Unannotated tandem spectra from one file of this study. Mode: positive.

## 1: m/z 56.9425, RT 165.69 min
41.027,70; 56.942,999

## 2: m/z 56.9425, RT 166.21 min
42.031,78; 56.942,999

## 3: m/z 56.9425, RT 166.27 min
42.035,136; 56.943,999

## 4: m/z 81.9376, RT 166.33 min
52.018,999; 52.053,47; 53.039,516; 78.041,590; 81.938,361

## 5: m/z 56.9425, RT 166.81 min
41.025,27; 41.038,12; 56.943,999

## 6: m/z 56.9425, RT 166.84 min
55.935,999; 56.049,36; 56.943,176; 56.965,216

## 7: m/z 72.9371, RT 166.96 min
42.035,74; 44.050,122; 45.034,21; 55.935,990; 56.049,22
56.933,11; 57.057,18; 72.938,999

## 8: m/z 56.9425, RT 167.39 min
55.935,999; 55.963,10; 56.001,7; 56.942,277; 56.965,151

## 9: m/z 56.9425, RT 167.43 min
42.036,116; 56.942,999

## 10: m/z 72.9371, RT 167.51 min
42.034,23; 44.050,57; 44.993,67; 55.056,48; 55.935,669
56.049,14; 57.058,116; 71.061,12; 72.937,999

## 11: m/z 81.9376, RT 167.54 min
40.987,999; 41.010,41; 53.039,633; 53.060,38

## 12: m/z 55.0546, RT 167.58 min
53.940,915; 53.972,27; 54.100,18; 54.938,999; 54.965,34
55.019,47

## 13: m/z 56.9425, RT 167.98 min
55.935,999; 56.050,51; 56.942,223; 56.965,134

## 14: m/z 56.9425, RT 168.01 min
41.025,32; 56.943,999

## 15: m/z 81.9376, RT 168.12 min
49.989,896; 53.940,999; 55.937,102; 56.964,519

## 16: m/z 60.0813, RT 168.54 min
42.033,80; 43.018,591; 43.985,12; 44.050,999; 44.077,15
44.117,26; 44.382,21; 45.058,521; 45.085,24; 60.080,110

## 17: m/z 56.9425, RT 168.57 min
41.038,88; 42.035,88; 56.942,999

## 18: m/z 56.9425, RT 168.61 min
41.039,75; 42.033,34; 54.939,40; 56.943,999

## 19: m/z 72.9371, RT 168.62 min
42.035,30; 44.050,109; 55.055,76; 55.935,946; 57.058,86
72.937,999

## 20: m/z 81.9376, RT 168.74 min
40.988,594; 41.002,79; 55.054,999

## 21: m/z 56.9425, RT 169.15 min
42.035,257; 56.943,999

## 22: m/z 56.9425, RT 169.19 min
55.935,999; 56.942,247; 56.965,270; 56.995,6; 57.044,21

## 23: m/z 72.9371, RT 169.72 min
42.035,68; 43.038,37; 44.051,118; 44.995,42; 55.054,65
55.935,999; 56.050,15; 57.059,97; 72.937,895

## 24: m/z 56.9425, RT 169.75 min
42.033,43; 56.942,999

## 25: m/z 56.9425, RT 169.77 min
55.935,999; 56.051,67; 56.942,387; 56.966,112

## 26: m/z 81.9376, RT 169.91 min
40.988,507; 41.038,999; 41.062,58; 49.988,263; 53.038,379
55.043,315; 79.053,530

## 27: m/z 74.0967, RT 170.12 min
43.018,421; 46.065,793; 49.988,999; 56.937,217; 74.096,449

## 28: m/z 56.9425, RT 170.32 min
41.026,16; 43.018,22; 56.942,999

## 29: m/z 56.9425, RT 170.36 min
41.039,29; 42.119,46; 56.943,999

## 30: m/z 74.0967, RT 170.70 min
44.050,169; 46.066,673; 46.509,243; 49.988,999; 50.008,63
50.023,12; 55.935,154; 56.936,474; 57.933,115; 58.065,59
74.096,229

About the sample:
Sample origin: Homo sapiens
Instrument: 6545 Q-TOF LC/MS
Study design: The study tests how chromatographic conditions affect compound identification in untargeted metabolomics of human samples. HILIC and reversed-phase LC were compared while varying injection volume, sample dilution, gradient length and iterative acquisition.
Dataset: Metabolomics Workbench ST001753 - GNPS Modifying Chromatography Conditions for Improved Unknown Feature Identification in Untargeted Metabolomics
